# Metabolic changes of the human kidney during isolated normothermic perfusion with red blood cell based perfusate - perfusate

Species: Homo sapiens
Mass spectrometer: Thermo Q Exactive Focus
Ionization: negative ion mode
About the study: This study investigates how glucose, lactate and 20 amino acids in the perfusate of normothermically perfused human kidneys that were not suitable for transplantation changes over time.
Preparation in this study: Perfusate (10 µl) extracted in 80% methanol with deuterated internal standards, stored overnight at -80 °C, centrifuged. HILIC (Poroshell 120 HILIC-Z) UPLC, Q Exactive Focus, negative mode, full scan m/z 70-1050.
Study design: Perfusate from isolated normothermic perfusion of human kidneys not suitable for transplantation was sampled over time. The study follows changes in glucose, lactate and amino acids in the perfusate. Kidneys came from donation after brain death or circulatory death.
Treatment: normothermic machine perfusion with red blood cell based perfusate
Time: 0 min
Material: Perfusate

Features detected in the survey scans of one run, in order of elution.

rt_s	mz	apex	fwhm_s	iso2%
647	313.053	3.3e4	6	-
647	327.140	3.2e4	7	-
647	147.066	1.3e5	24	-
647	291.131	1.2e5	6	-
647	187.025	7.7e4	15	-
647	135.030	6.7e4	10	-
647	241.050	4.5e4	9	-
647	401.129	3.4e4	24	-
647	203.092	3.4e4	14	-
647	208.057	1.7e5	5	-
647	233.103	3.0e4	11	-
648	186.077	9.2e4	61	-
648	292.115	5.8e4	5	-
648	229.044	3.8e4	8	-
648	74.025	6.7e4	12	-
648	190.018	4.3e4	7	-
649	139.016	2.7e5	10	-
649	115.921	1.3e5	6	-
649	202.012	6.1e4	3	-
649	161.913	3.3e4	5	-
649	289.104	3.2e4	6	-
649	205.035	1.0e5	10	-
649	241.059	8.2e4	5	-
649	189.040	6.8e4	18	-
649	272.063	6.0e4	51	-
649	157.986	5.1e4	3	-
649	202.036	3.8e4	6	-
649	119.001	3.7e4	3	-
649	132.923	3.3e4	6	-
649	138.971	1.4e5	6	-
649	238.942	1.1e5	5	-
649	244.987	1.1e5	6	-
649	160.025	9.6e4	6	-
649	200.997	9.0e4	6	-
649	192.911	6.6e4	46	-
649	172.968	6.3e4	6	-
649	182.986	5.0e4	5	-
649	195.992	3.8e4	4	-
649	202.945	3.7e4	44	-
649	285.086	3.7e4	4	-
649	272.883	3.5e4	5	-
649	318.970	3.5e4	3	-
649	320.968	3.0e4	5	-
650	195.906	1.8e5	46	-
650	247.039	5.6e4	6	-
650	195.915	2.9e4	5	-
650	196.902	4.8e4	20	-
650	276.988	4.4e4	4	-
650	265.148	4.2e4	33	-
650	433.150	4.1e4	10	-
650	145.109	3.1e4	7	-
650	343.994	3.0e4	5	-
650	186.986	8.8e4	20	-
650	161.009	4.9e4	11	-
650	143.915	4.6e4	36	-
650	272.893	3.7e4	6	-
651	432.148	1.9e5	12	-
651	131.046	6.7e4	16	-
651	168.980	6.7e4	60	-
651	185.989	4.5e4	19	-
652	119.000	4.6e4	12	-
652	657.067	4.5e4	8	-
654	112.937	2.6e5	11	-
654	125.900	3.4e4	7	-
655	104.035	7.3e4	19	-
655	617.075	3.4e4	11	-
655	374.978	3.0e4	6	-
655	96.986	2.9e4	4	-
655	465.971	3.8e4	15	-
656	125.900	3.1e4	3	-
656	494.070	5.2e4	8	-
656	702.003	3.4e4	10	-
657	843.073	3.0e4	6	-
657	173.082	1.9e5	15	-
657	119.069	5.2e4	14	-
657	635.086	2.3e5	14	-
657	493.072	5.1e4	9	-
657	258.005	4.8e4	9	-
657	158.009	3.9e4	16	-
658	173.998	5.6e4	8	-
658	718.989	3.5e4	5	-
658	96.986	2.9e4	3	-
659	123.027	6.5e4	80	-
659	317.039	1.3e5	10	-
659	636.085	1.1e5	13	-
659	187.061	4.3e4	9	-
660	188.056	1.2e5	15	-
660	328.991	4.0e4	6	-
660	365.003	3.3e4	14	-
660	506.099	3.0e4	6	-
660	135.030	4.9e4	9	-
660	329.989	4.0e4	9	-
660	78.959	3.3e4	24	-
660	348.179	3.0e4	4	-
661	105.019	1.6e5	40	-
661	159.095	5.9e4	7	-
661	132.030	1.8e5	15	-
661	218.067	5.3e4	11	-
661	507.096	3.3e4	5	-
661	115.040	1.8e5	36	-
